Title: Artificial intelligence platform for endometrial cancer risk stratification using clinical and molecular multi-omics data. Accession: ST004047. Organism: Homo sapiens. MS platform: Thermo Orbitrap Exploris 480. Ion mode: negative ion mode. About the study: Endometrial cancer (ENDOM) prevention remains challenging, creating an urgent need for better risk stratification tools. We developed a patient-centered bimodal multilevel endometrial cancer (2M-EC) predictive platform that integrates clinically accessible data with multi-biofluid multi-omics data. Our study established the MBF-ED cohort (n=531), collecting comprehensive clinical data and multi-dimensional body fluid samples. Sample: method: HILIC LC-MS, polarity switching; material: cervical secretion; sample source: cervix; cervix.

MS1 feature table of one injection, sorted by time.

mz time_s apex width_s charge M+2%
360.239 90 4.3e5 12 - -
190.051 90 4.2e5 23 - -
116.035 90 3.7e5 56 - -
200.129 90 3.7e5 16 - -
213.017 90 3.5e5 6 - -
113.061 90 3.4e5 29 - -
173.036 90 3.4e5 16 - -
296.236 90 3.3e5 7 - -
94.030 90 3.1e5 39 - -
88.040 90 3.1e5 10 - -
227.129 90 2.8e5 22 - -
196.025 90 2.7e5 7 - -
213.113 90 2.7e5 22 - -
192.083 90 2.6e5 4 - -
191.010 90 2.6e5 5 - -
888.572 90 2.6e5 11 - -
468.333 90 2.4e5 5 - -
197.057 90 2.2e5 7 - -
142.087 91 1.8e6 19 - -
869.611 91 1.2e6 10 - -
778.575 91 1.1e6 11 1 -
241.574 91 8.3e5 16 - -
103.040 91 8.0e5 20 - -
166.014 91 7.6e5 18 - -
594.482 91 6.2e5 13 - -
172.992 91 5.9e5 10 - -
199.134 91 5.8e5 10 - -
220.147 91 5.3e5 13 - -
491.374 91 4.1e5 14 - -
335.222 91 3.7e5 12 - -
192.034 91 3.6e5 31 - -
167.046 91 3.4e5 10 - -
828.515 91 3.1e5 7 - -
269.139 91 2.9e5 8 - -
204.045 91 2.8e5 12 - -
358.114 91 2.6e5 7 - -
81.953 91 2.6e5 32 - -
190.026 91 2.5e5 13 - -
276.030 91 2.3e5 3 - -
73.030 92 1.9e6 22 - -
